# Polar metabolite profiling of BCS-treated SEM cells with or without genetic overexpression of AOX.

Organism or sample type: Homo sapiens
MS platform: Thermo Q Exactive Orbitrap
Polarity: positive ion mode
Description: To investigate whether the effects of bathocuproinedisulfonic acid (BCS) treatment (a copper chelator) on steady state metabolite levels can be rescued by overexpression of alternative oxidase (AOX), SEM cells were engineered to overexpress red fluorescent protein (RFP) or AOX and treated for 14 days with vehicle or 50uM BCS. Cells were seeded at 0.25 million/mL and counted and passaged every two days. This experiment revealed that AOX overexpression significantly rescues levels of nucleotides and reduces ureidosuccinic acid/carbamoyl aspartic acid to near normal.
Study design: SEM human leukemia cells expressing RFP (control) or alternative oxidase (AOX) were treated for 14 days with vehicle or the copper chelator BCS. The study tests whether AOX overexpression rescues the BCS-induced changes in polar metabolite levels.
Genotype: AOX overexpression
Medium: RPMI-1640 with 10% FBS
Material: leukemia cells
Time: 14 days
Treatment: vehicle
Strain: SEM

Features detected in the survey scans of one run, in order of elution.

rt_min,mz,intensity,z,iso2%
14.13,714.720,1.2e5,-,-
14.13,229.090,7.4e4,-,-
14.13,366.064,6.8e4,-,-
14.13,386.205,4.9e4,-,-
14.13,235.056,4.4e4,-,-
14.13,160.180,4.2e4,-,-
14.15,176.116,5.6e5,1,-
14.15,158.092,3.3e5,1,-
14.15,184.130,2.7e5,-,-
14.15,70.065,2.0e5,-,-
14.15,218.186,1.5e5,-,-
14.15,167.103,1.4e5,-,-
14.15,779.693,9.6e4,-,-
14.15,238.114,7.3e4,-,-
14.15,253.096,6.5e4,-,-
14.15,91.054,5.1e4,-,-
14.15,276.195,4.6e4,-,-
14.15,279.179,4.3e4,-,-
14.15,371.210,4.2e4,-,-
14.15,617.942,3.9e4,-,-
14.18,207.109,2.2e5,-,-
14.18,175.107,1.2e5,-,-
14.18,75.075,9.1e4,-,-
14.18,580.951,8.0e4,-,-
14.18,175.131,5.6e4,-,-
14.18,213.074,5.3e4,-,-
14.20,138.105,1.1e5,-,-
14.20,185.136,1.1e5,-,-
14.20,714.887,1.0e5,-,-
14.20,175.129,7.9e4,-,-
14.20,709.640,7.6e4,-,-
14.20,558.983,6.1e4,-,-
14.20,122.084,4.4e4,-,-
14.23,218.110,1.0e5,-,-
14.23,185.138,4.4e4,-,-
14.25,185.120,1.0e5,-,-
14.25,712.212,4.3e4,-,-
14.30,779.874,5.1e4,-,-
14.30,326.252,4.1e4,-,-
14.43,993.699,4.2e4,-,-
